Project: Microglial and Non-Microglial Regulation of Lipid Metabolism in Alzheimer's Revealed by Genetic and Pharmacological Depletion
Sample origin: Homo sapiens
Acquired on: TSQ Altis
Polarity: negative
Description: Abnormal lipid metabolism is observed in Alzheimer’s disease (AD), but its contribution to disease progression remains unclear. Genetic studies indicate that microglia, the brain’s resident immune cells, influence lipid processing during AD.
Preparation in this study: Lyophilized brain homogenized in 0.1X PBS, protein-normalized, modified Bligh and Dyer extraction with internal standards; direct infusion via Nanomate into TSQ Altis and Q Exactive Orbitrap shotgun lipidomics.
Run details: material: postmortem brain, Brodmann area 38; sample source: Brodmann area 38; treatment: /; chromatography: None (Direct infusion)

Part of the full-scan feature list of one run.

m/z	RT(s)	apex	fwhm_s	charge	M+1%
757.0	10	4.8e4	2	1	76
663.7	10	4.7e4	9	-	-
650.8	10	4.1e4	10	-	-
725.6	10	3.8e4	13	-	-
776.2	10	3.8e4	8	-	-
956.1	10	3.2e4	6	-	-
681.7	11	5.2e4	14	-	-
696.3	11	4.8e4	4	-	-
809.0	11	4.4e4	4	-	-
743.6	11	3.9e4	5	-	-
643.6	11	3.7e4	16	-	-
868.9	11	3.3e4	6	-	-
642.6	11	2.9e4	7	-	-
722.9	12	5.5e4	3	-	-
890.4	12	4.7e4	4	-	-
799.7	12	4.2e4	8	-	-
725.1	12	4.0e4	4	-	-
787.8	12	3.6e4	7	-	-
985.4	12	2.2e4	8	-	-
600.9	13	7.7e4	6	-	-
842.9	13	4.8e4	9	-	-
612.1	13	4.4e4	10	-	-
607.4	13	4.3e4	10	-	-
644.9	13	4.0e4	6	-	-
755.0	13	4.0e4	7	-	-
915.7	13	3.9e4	10	-	-
908.9	13	3.6e4	6	-	-
906.4	13	2.9e4	6	-	-
937.8	13	2.7e4	13	-	-
875.4	14	5.2e4	5	-	-
779.1	14	4.9e4	6	-	-
666.4	14	4.6e4	13	-	-
814.9	14	4.5e4	7	-	-
620.4	14	4.1e4	6	-	-
969.6	14	4.1e4	17	-	-
732.8	14	3.5e4	9	-	-
938.7	14	3.3e4	19	-	-
724.4	14	3.1e4	4	-	-
949.3	14	2.8e4	5	-	-
990.4	14	2.4e4	10	-	-
869.8	14	1.9e4	8	-	-
738.4	14	6.0e4	5	-	-
772.0	14	5.7e4	10	-	-
703.2	14	5.7e4	6	-	-
771.1	14	5.3e4	6	-	-
922.2	14	5.1e4	6	-	-
831.4	14	5.0e4	10	-	-
704.1	14	5.0e4	9	-	-
844.3	14	4.7e4	4	-	-
676.3	14	4.3e4	11	-	-
632.2	14	4.2e4	14	-	-
883.2	14	3.9e4	10	-	-
783.2	14	3.8e4	6	-	-
901.0	14	3.8e4	17	-	-
824.2	14	3.5e4	12	-	-
958.1	14	3.0e4	7	-	-
943.3	14	2.9e4	5	-	-
775.1	15	7.3e4	5	-	-
655.7	15	6.2e4	11	-	-
632.8	15	5.8e4	22	-	-
698.4	15	5.5e4	13	-	-
800.2	15	5.4e4	14	-	-
759.9	15	4.6e4	14	-	-
955.8	15	4.4e4	2	-	-
892.8	15	4.4e4	22	-	-
802.1	15	4.0e4	4	-	-
623.6	15	4.0e4	6	-	-
855.9	15	3.5e4	16	-	-
933.7	15	3.4e4	10	-	-
998.3	15	2.8e4	10	-	-
764.5	16	7.1e4	5	-	-
658.2	16	6.4e4	14	-	-
760.7	16	6.2e4	12	-	-
798.5	16	5.3e4	17	-	-
646.6	16	5.2e4	20	-	-
756.6	16	4.8e4	6	-	-
838.1	16	4.7e4	6	-	-
974.4	16	4.4e4	8	1	73
958.7	16	4.3e4	14	-	-
667.1	16	4.2e4	5	-	-
987.2	16	4.2e4	18	-	-
895.2	16	4.1e4	7	-	-
868.4	16	3.8e4	9	-	-
847.4	16	3.6e4	5	-	-
763.6	16	3.4e4	4	-	-
951.7	16	3.4e4	13	-	-
941.2	16	3.2e4	19	-	-
810.2	16	3.0e4	6	-	-
643.9	17	6.2e4	14	-	-
770.2	17	5.6e4	7	-	-
608.9	17	5.1e4	11	-	-
908.5	17	4.6e4	20	-	-
933.4	17	4.5e4	7	-	-
692.6	17	4.2e4	9	-	-
985.6	17	4.1e4	7	-	-
892.3	17	4.0e4	19	-	-
832.0	17	3.9e4	12	-	-
672.3	17	3.9e4	5	-	-
882.5	17	3.8e4	14	-	-
954.2	17	3.7e4	23	-	-
951.2	17	3.6e4	20	-	-
878.1	17	3.4e4	6	-	-
696.5	17	3.2e4	6	-	-
940.3	17	3.0e4	9	-	-
730.6	18	7.1e4	10	-	-
793.2	18	6.6e4	6	-	-
918.5	18	5.8e4	7	1	67
860.0	18	5.3e4	6	-	-
688.4	18	5.2e4	6	-	-
862.3	18	4.2e4	12	-	-
880.0	18	3.8e4	13	-	-
997.8	18	3.6e4	16	-	-
732.6	18	6.3e4	2	-	-
640.7	18	6.2e4	17	-	-
669.1	18	6.0e4	14	-	-
711.2	18	5.4e4	9	-	-
624.6	18	5.4e4	21	-	-
706.6	18	5.1e4	22	-	-
617.7	18	5.1e4	12	-	-
875.7	18	4.9e4	23	-	-
924.9	18	4.5e4	4	-	-
995.0	18	4.5e4	10	-	-
947.8	18	4.2e4	6	-	-
960.0	18	3.8e4	8	-	-
937.0	18	3.8e4	9	-	-
704.7	19	6.7e4	12	-	-
709.2	19	6.7e4	16	-	-
683.3	19	6.4e4	8	-	-
911.6	19	6.1e4	6	-	-
979.9	19	5.9e4	5	-	-
747.3	19	5.5e4	6	-	-
629.2	19	5.0e4	28	-	-
804.4	19	4.7e4	9	-	-
829.8	19	4.5e4	13	-	-
662.6	19	4.3e4	15	-	-
931.9	19	3.4e4	22	-	-
956.6	19	3.1e4	26	-	-
900.1	19	3.1e4	8	-	-
999.5	19	2.6e4	18	-	-
901.8	19	2.2e4	11	-	-
656.0	20	6.1e4	20	-	-
740.9	20	5.5e4	6	-	-
668.0	20	5.3e4	14	-	-
930.6	20	5.2e4	9	-	-
697.0	20	5.1e4	26	-	-
917.7	20	5.0e4	32	-	-
746.8	20	4.9e4	10	-	-
893.6	20	4.5e4	13	-	-
924.1	20	4.3e4	9	-	-
970.1	20	4.1e4	10	1	72
942.1	20	3.8e4	9	-	-
934.4	20	3.7e4	20	-	-
958.9	20	3.7e4	8	-	-
962.0	20	3.5e4	16	-	-
975.0	20	3.3e4	5	-	-
923.2	20	3.0e4	7	-	-
983.3	20	2.7e4	10	-	-
607.8	21	7.9e4	7	1	61
758.6	21	7.2e4	9	-	-
603.7	21	6.8e4	22	-	-
690.7	21	6.5e4	8	-	-
615.7	21	6.5e4	36	-	-
857.9	21	6.0e4	10	-	-
851.9	21	6.0e4	6	-	-
707.4	21	5.5e4	18	-	-
764.0	21	5.3e4	6	-	-
800.7	21	5.2e4	13	-	-
992.7	21	5.0e4	9	-	-
827.0	21	4.8e4	15	-	-
914.2	21	4.7e4	5	-	-
927.2	21	4.5e4	7	-	-
829.3	21	4.4e4	21	-	-
978.4	21	4.2e4	3	1	58
871.5	21	4.2e4	18	-	-
997.1	21	4.1e4	5	-	-
896.3	21	4.1e4	12	1	80
869.8	21	4.1e4	14	-	-
667.6	21	3.9e4	12	-	-
713.9	21	3.9e4	13	-	-
957.3	21	3.8e4	9	-	-
761.1	21	3.6e4	7	-	-
874.0	21	3.3e4	15	-	-
973.2	21	3.1e4	26	-	-
996.1	21	2.8e4	14	-	-
629.8	22	7.4e4	10	-	-
962.4	22	7.1e4	5	1	56
642.6	22	6.4e4	7	-	-
656.8	22	6.1e4	6	-	-
707.8	22	6.0e4	7	-	-
733.0	22	5.7e4	14	-	-
679.9	22	5.5e4	17	-	-
647.6	22	5.4e4	8	-	-
665.8	22	5.4e4	16	-	-
843.7	22	5.3e4	4	-	-
701.8	22	5.2e4	15	-	-
670.8	22	5.1e4	18	-	-
981.4	22	5.1e4	4	1	85
687.8	22	5.0e4	4	-	-
712.2	22	4.9e4	9	-	-
676.6	22	4.8e4	13	-	-
